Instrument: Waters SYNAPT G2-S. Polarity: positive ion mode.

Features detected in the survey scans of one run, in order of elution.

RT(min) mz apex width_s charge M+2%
0.80 204.102 1.9e3 6 - -
0.80 221.154 1.9e3 7 - -
0.80 161.096 1.9e3 8 - -
0.80 155.083 1.9e3 7 - -
0.80 253.118 1.9e3 7 - -
0.80 120.081 1.9e3 7 - -
0.80 193.086 1.9e3 9 - -
0.80 171.115 1.7e3 13 - -
0.80 261.148 1.7e3 12 - -
0.80 209.117 1.6e3 5 - -
0.80 247.168 1.6e3 10 - -
0.80 180.139 1.6e3 8 - -
0.80 275.140 1.5e3 9 - -
0.80 248.128 1.5e3 15 - -
0.80 282.135 1.5e3 9 - -
0.80 131.049 1.5e3 5 - -
0.80 177.091 1.4e3 8 - -
0.80 231.113 1.4e3 7 - -
0.80 266.176 1.4e3 11 - -
0.80 243.138 1.3e3 19 - -
0.80 230.119 1.3e3 6 - -
0.80 240.124 1.3e3 11 - -
0.80 280.153 1.2e3 13 - -
0.80 103.054 1.2e3 13 - -
0.80 208.133 1.1e3 16 - -
0.80 232.096 1.1e3 6 - -
0.80 277.142 1.0e3 17 - -
0.80 254.138 9.5e2 9 - -
0.80 239.127 9.5e2 9 - -
0.81 263.164 3.1e3 7 - -
0.81 238.143 2.3e3 9 - -
0.81 281.175 2.3e3 7 - -
0.81 297.143 2.1e3 6 - -
0.81 245.154 1.9e3 12 - -
0.81 406.184 1.7e3 4 - -
0.81 308.131 1.6e3 5 - -
0.81 245.128 1.6e3 13 - -
0.81 325.211 1.3e3 5 - -
0.81 210.149 1.1e3 12 - -
0.81 128.070 8.4e2 15 - -
0.81 161.060 7.7e2 20 - -
0.81 327.177 7.2e2 10 - -
0.84 287.091 2.6e3 5 - -
0.84 194.190 2.4e3 11 - -
0.84 329.156 2.3e3 8 - -
0.84 370.222 2.3e3 7 - -
0.84 162.022 2.0e3 4 - -
0.84 377.153 1.9e3 7 - -
0.84 295.165 1.8e3 5 - -
0.84 251.126 1.8e3 10 - -
0.84 279.157 1.6e3 12 - -
0.84 198.112 1.6e3 8 - -
0.84 254.140 9.7e2 13 - -
0.84 212.164 9.6e2 8 - -
0.86 208.097 3.0e3 14 - -
0.86 142.068 2.6e3 5 - -
0.86 461.107 2.2e3 4 - -
0.86 327.140 2.0e3 7 - -
0.86 236.092 1.9e3 12 - -
0.86 195.138 1.6e3 8 - -
0.86 158.082 9.7e2 7 - -
0.86 186.149 8.6e2 5 - -
0.86 142.050 8.1e2 6 - -
0.86 214.108 8.1e2 21 - -
0.86 438.238 7.7e2 5 - -
0.88 240.159 2.9e3 12 - -
0.88 480.276 1.9e3 6 - -
0.88 516.298 1.8e3 5 - -
0.88 498.288 1.7e3 5 - -
0.88 533.324 1.6e3 4 - -
0.88 396.237 1.4e3 12 - -
0.88 280.094 1.3e3 8 - -
0.88 282.181 1.2e3 6 - -
0.88 156.102 1.1e3 7 - -
0.88 554.254 9.9e2 5 - -
0.88 286.165 5.7e2 14 - -
0.88 213.069 5.6e2 19 - -
0.89 224.128 2.6e3 10 - -
0.89 167.106 1.9e3 8 - -
0.89 253.143 1.8e3 11 - -
0.89 263.139 1.3e3 17 - -
0.89 178.050 1.0e3 16 - -
0.89 182.117 1.0e3 5 - -
0.89 302.196 9.9e2 4 - -
0.89 109.076 7.5e2 20 - -
0.89 179.069 5.7e2 16 - -
0.89 147.092 5.3e2 20 - -
0.91 122.024 1.7e3 11 - -
0.91 181.108 1.7e3 11 - -
0.91 200.165 1.6e3 16 - -
0.91 231.043 1.4e3 15 - -
0.91 186.112 1.4e3 8 - -
0.91 272.130 8.4e2 8 - -
0.91 324.191 8.2e2 6 - -
0.91 205.099 7.6e2 6 - -
0.93 251.139 2.3e3 8 - -
0.93 303.132 2.0e3 30 - -
0.93 328.210 1.4e3 11 - -
0.93 299.055 1.0e3 12 - -
0.93 416.300 7.7e2 10 - -
0.93 241.100 7.2e2 6 - -
0.93 236.137 6.8e2 14 - -
0.95 142.097 1.0e3 23 - -
0.95 156.113 8.0e2 20 - -
0.95 168.086 6.2e2 13 - -
0.96 181.122 2.3e3 14 - -
0.96 135.055 1.5e3 12 - -
0.96 392.191 6.0e2 9 - -
1.00 224.092 1.8e3 27 - -
1.00 268.299 1.0e3 15 - -
1.00 250.959 8.6e2 5 - -
1.01 142.086 2.8e3 14 - -
1.01 150.091 2.4e3 11 - -
1.01 185.092 1.4e3 16 - -
1.01 240.268 1.3e3 14 - -
1.01 266.933 1.1e3 10 - -
1.01 388.393 6.0e2 16 - -
1.01 299.128 5.6e2 16 - -
1.01 248.113 5.3e2 17 - -
1.01 106.065 5.3e2 14 - -
1.01 272.096 5.2e2 12 - -
1.03 154.086 2.5e3 19 - -
1.03 833.240 2.3e3 16 - -
1.03 282.908 1.5e3 7 - -
1.03 127.050 1.4e3 19 - -
1.03 155.053 1.3e3 18 - -
1.03 397.146 1.2e3 18 - -
1.03 536.165 1.2e3 10 - -
1.03 284.331 1.2e3 13 - -
1.03 172.076 9.4e2 14 - -
1.03 835.239 8.8e2 16 1 -
1.03 208.169 8.3e2 18 - -
1.03 447.128 8.0e2 16 - -
1.03 485.083 7.8e2 14 - -
1.03 261.123 5.7e2 18 - -
1.03 283.124 5.5e2 15 - -
1.03 138.091 5.3e2 8 - -
1.03 149.107 5.3e2 15 - -
1.05 253.155 2.8e3 13 - -
1.05 271.096 1.4e3 15 - -
1.05 212.103 1.0e3 19 - -
1.05 146.071 9.6e2 20 - -
1.05 243.135 8.9e2 8 - -
1.05 148.112 7.3e2 14 - -
1.05 169.122 6.3e2 9 - -
1.05 221.091 5.9e2 38 - -
1.05 147.044 5.2e2 6 - -
1.07 304.300 2.6e3 12 1 -
1.07 130.065 1.8e3 13 - -
1.07 163.087 1.8e3 12 - -
1.07 254.102 1.2e3 30 - -
1.07 113.071 9.1e2 18 - -
1.07 231.080 8.3e2 17 - -
1.07 224.066 7.8e2 19 - -
1.07 150.066 7.4e2 20 - -
1.07 300.918 7.2e2 15 - -
1.07 239.103 6.9e2 27 - -
1.07 487.506 6.6e2 12 - -
1.07 240.099 6.4e2 8 - -
1.07 210.185 5.4e2 12 - -
1.07 169.069 5.4e2 15 - -
1.07 243.101 5.4e2 13 - -
1.07 208.108 5.3e2 11 - -
1.08 458.471 2.7e3 19 1 -
1.08 151.061 2.5e3 16 - -
1.08 236.122 1.7e3 15 - -
1.08 209.092 1.6e3 10 - -
1.08 252.109 1.3e3 13 - -
1.08 687.200 1.2e3 15 - -
1.08 515.537 1.1e3 18 - -
1.08 156.065 9.4e2 24 - -
1.08 550.627 9.3e2 21 - -
1.08 157.098 8.8e2 22 - -
1.08 155.118 8.6e2 18 - -
1.08 247.107 8.1e2 12 - -
1.08 281.052 8.1e2 18 - -
1.08 135.092 7.5e2 19 - -
1.08 121.076 6.9e2 9 - -
1.08 325.953 6.5e2 19 - -
1.08 537.164 6.4e2 9 - -
1.08 355.070 6.3e2 14 - -
1.08 433.110 5.8e2 10 - -
1.08 153.054 5.6e2 16 - -
1.08 251.064 5.5e2 15 - -
1.08 133.076 5.4e2 18 - -
1.11 112.087 1.7e3 26 - -
1.11 177.127 1.5e3 17 - -
1.11 228.123 1.5e3 34 - -
1.11 195.076 1.5e3 13 - -
1.11 250.093 1.1e3 7 - -
1.11 125.047 9.7e2 13 - -
1.11 308.129 9.2e2 7 - -
1.11 251.103 7.4e2 12 - -
1.11 186.076 5.2e2 6 - -
1.13 175.048 1.1e3 12 - -
1.13 156.084 5.9e2 15 - -
1.15 228.063 2.7e3 17 - -
1.15 134.060 2.3e3 15 - -
1.15 175.126 1.8e3 8 - -
1.15 179.081 1.4e3 23 - -
1.15 499.062 6.6e2 9 - -
1.15 206.154 6.6e2 14 - -
1.15 350.084 6.1e2 15 - -
1.16 282.118 2.2e3 14 - -
1.16 170.081 2.2e3 15 - -
1.16 324.120 2.1e3 18 1 -
1.16 251.162 1.5e3 13 - -
1.16 230.079 1.4e3 23 - -
1.16 413.120 1.4e3 15 - -
1.16 385.089 1.3e3 7 - -
1.16 226.068 1.2e3 32 - -
1.16 319.106 9.9e2 25 - -
1.16 212.092 9.3e2 27 - -
1.16 253.062 8.9e2 12 - -
1.16 252.086 8.6e2 14 - -
1.16 253.160 7.3e2 9 - -
1.16 493.073 6.6e2 9 - -
1.16 421.146 5.9e2 11 - -
1.16 341.927 5.1e2 12 - -
1.18 281.993 2.6e3 10 - -
1.18 294.110 2.5e3 10 1 -
1.18 309.145 1.7e3 16 - -
1.18 325.089 1.6e3 26 - -
1.18 345.167 1.5e3 10 - -
1.18 387.162 1.5e3 26 1 -
1.18 330.107 1.4e3 8 - -
1.18 197.092 1.2e3 14 - -
1.18 369.115 1.1e3 9 - -
1.18 345.131 1.0e3 14 - -
1.18 314.133 7.9e2 10 - -
1.18 397.088 7.1e2 13 - -
1.18 413.215 7.1e2 5 - -
1.18 331.127 7.1e2 16 - -
1.18 326.102 6.6e2 13 - -
1.18 331.077 6.5e2 9 - -
1.18 269.089 6.5e2 12 - -
1.18 383.130 5.6e2 20 - -
1.18 405.171 5.6e2 13 - -
1.18 234.050 5.5e2 13 - -
1.18 429.151 5.4e2 4 - -
1.18 441.151 5.4e2 4 - -
1.18 399.104 5.1e2 9 - -
1.20 266.019 2.2e3 14 - -
1.20 327.141 2.0e3 7 - -
1.20 329.193 1.9e3 17 1 -
1.20 365.111 1.9e3 12 - -
1.20 355.099 1.6e3 27 - -
1.20 346.082 1.3e3 12 - -
1.20 403.136 1.3e3 16 - -
1.20 349.136 1.3e3 11 - -
1.20 427.171 1.2e3 11 - -
1.20 265.080 1.2e3 15 - -
1.20 250.045 1.1e3 7 - -
1.20 429.188 9.0e2 8 - -
1.20 260.126 8.1e2 14 - -
1.20 311.125 7.3e2 29 - -
1.20 282.108 6.7e2 18 - -
1.20 396.068 6.6e2 12 - -
1.20 366.058 6.2e2 25 - -
1.20 231.171 6.0e2 14 - -
1.21 343.115 2.4e3 7 1 -
1.21 120.055 1.3e3 19 - -
1.21 411.197 8.7e2 11 - -
1.21 397.124 7.5e2 7 - -
1.21 339.083 7.3e2 19 - -
1.21 459.125 6.8e2 19 - -
1.21 357.151 6.8e2 23 - -
1.23 309.178 8.7e2 14 - -
1.23 509.047 7.8e2 9 - -
1.23 275.126 6.2e2 25 - -
1.25 172.040 1.2e3 19 - -
1.25 339.104 9.2e2 9 - -
1.25 284.007 6.1e2 8 - -
1.25 515.094 6.0e2 12 - -
1.25 351.105 5.6e2 19 - -
1.25 193.072 5.4e2 31 - -
1.27 335.100 2.4e3 20 1 -
1.27 373.124 8.9e2 22 - -
1.27 299.161 7.7e2 6 - -
1.27 355.171 6.2e2 16 - -
1.27 367.078 5.9e2 11 - -
1.27 250.024 5.4e2 15 - -
1.28 371.147 6.5e2 15 - -
1.30 279.088 7.2e2 4 - -
1.32 251.150 1.3e3 16 - -
1.32 285.134 6.0e2 14 - -
1.33 243.066 1.4e3 7 - -
1.38 212.103 2.0e3 7 - -
1.38 371.074 1.8e3 25 - -
1.38 242.102 1.3e3 8 - -
1.38 267.078 1.2e3 29 - -
1.38 283.051 9.3e2 7 - -
1.38 134.071 8.7e2 30 - -
1.38 343.151 6.6e2 8 - -
1.38 322.104 6.2e2 18 - -
1.38 304.060 5.1e2 13 - -
1.40 300.084 1.3e3 25 - -
1.40 403.136 1.1e3 21 - -
1.40 111.044 8.7e2 5 - -
1.40 331.079 7.6e2 15 - -
1.41 121.065 2.1e3 5 - -
1.41 170.093 1.8e3 12 - -
1.41 299.952 1.2e3 8 - -
1.41 151.123 7.9e2 13 - -
1.41 273.094 7.2e2 13 - -
1.41 358.145 7.1e2 7 - -
1.41 327.178 6.5e2 8 - -
1.41 399.102 6.0e2 5 - -
1.41 284.092 5.5e2 25 - -
1.41 365.097 5.4e2 9 - -
1.41 155.100 5.1e2 10 - -
1.43 324.059 2.9e3 13 - -
1.43 309.109 1.7e3 17 1 29
1.43 197.103 1.5e3 16 - -
1.43 374.121 1.5e3 9 1 -
1.43 268.095 1.5e3 6 - -
1.43 326.196 1.2e3 14 - -
1.43 237.135 9.8e2 11 - -
1.43 283.978 9.3e2 7 - -
1.43 315.104 8.4e2 10 - -
1.43 167.081 8.2e2 15 - -
1.43 341.063 7.3e2 21 - -
1.43 265.116 6.9e2 14 - -
1.43 345.092 6.8e2 13 - -
1.43 252.084 6.8e2 10 - -
1.43 423.140 6.8e2 10 - -
1.43 389.156 6.3e2 17 - -
1.43 186.124 5.4e2 18 - -
1.45 284.110 2.7e3 26 - -
1.45 293.136 2.4e3 20 - -
1.45 425.156 2.4e3 14 1 -
1.45 409.182 2.0e3 11 1 -
1.45 372.237 1.8e3 20 - -
1.45 375.256 1.8e3 30 - -
1.45 270.077 1.7e3 24 - -
1.45 455.073 1.7e3 7 - -
1.45 246.023 1.4e3 13 - -
1.45 195.077 1.4e3 11 - -
1.45 295.151 1.2e3 48 - -
1.45 230.093 1.2e3 7 - -
1.45 297.168 9.3e2 11 - -
1.45 290.119 8.5e2 17 - -
1.45 157.098 8.3e2 14 - -
1.45 234.084 7.5e2 8 - -
1.45 306.132 7.3e2 17 - -
1.45 439.098 7.3e2 13 - -
1.45 249.070 6.9e2 17 - -
1.45 373.184 6.8e2 24 - -
1.45 354.986 6.3e2 16 - -
1.45 290.136 6.3e2 12 - -
1.45 178.098 5.8e2 8 - -
1.47 417.117 2.9e3 8 1 -
1.47 212.164 1.5e3 6 - -
1.47 413.120 1.4e3 12 - -
1.47 345.130 1.1e3 13 - -
1.47 190.134 1.1e3 10 - -
1.47 270.095 1.1e3 11 - -
1.47 180.087 1.1e3 13 - -
1.47 301.127 1.1e3 14 - -
1.47 165.102 1.0e3 11 - -
1.47 200.105 9.5e2 10 - -
1.47 156.066 9.4e2 16 - -
1.47 310.147 8.7e2 18 - -
1.47 322.128 8.5e2 10 - -
1.47 280.153 7.1e2 8 - -
1.47 416.264 6.8e2 13 - -
1.47 230.102 5.9e2 14 - -
1.47 336.105 5.8e2 9 - -
1.47 322.106 5.6e2 6 - -
1.47 256.118 5.6e2 17 - -
1.47 455.203 5.5e2 5 - -
1.47 265.063 5.3e2 20 - -
1.47 232.154 5.3e2 25 - -
1.47 439.174 5.0e2 16 - -
1.48 287.146 1.8e3 18 1 -
1.48 329.157 1.8e3 12 - -
1.48 282.114 1.6e3 6 - -
1.48 397.146 1.3e3 9 - -
1.48 112.076 1.2e3 15 - -
1.48 186.088 1.1e3 13 - -
1.48 152.034 1.0e3 17 - -
1.48 163.075 9.3e2 6 - -
1.48 279.093 8.0e2 22 - -
1.48 210.112 8.0e2 13 - -
1.48 286.050 7.3e2 14 - -
1.48 204.123 7.2e2 5 - -
1.48 268.153 7.1e2 9 - -
1.48 272.112 6.9e2 21 - -
1.48 537.165 6.2e2 25 - -
1.48 176.071 6.2e2 16 - -
1.48 249.124 6.0e2 14 - -
1.48 148.096 5.6e2 15 - -
1.48 172.097 5.6e2 18 - -
1.48 251.126 5.4e2 9 - -
1.48 343.135 5.4e2 11 - -
1.48 216.135 5.3e2 12 - -
1.48 169.061 5.2e2 20 - -
1.48 284.149 5.2e2 7 - -
1.50 211.108 1.2e3 12 - -
1.50 246.112 9.4e2 15 - -
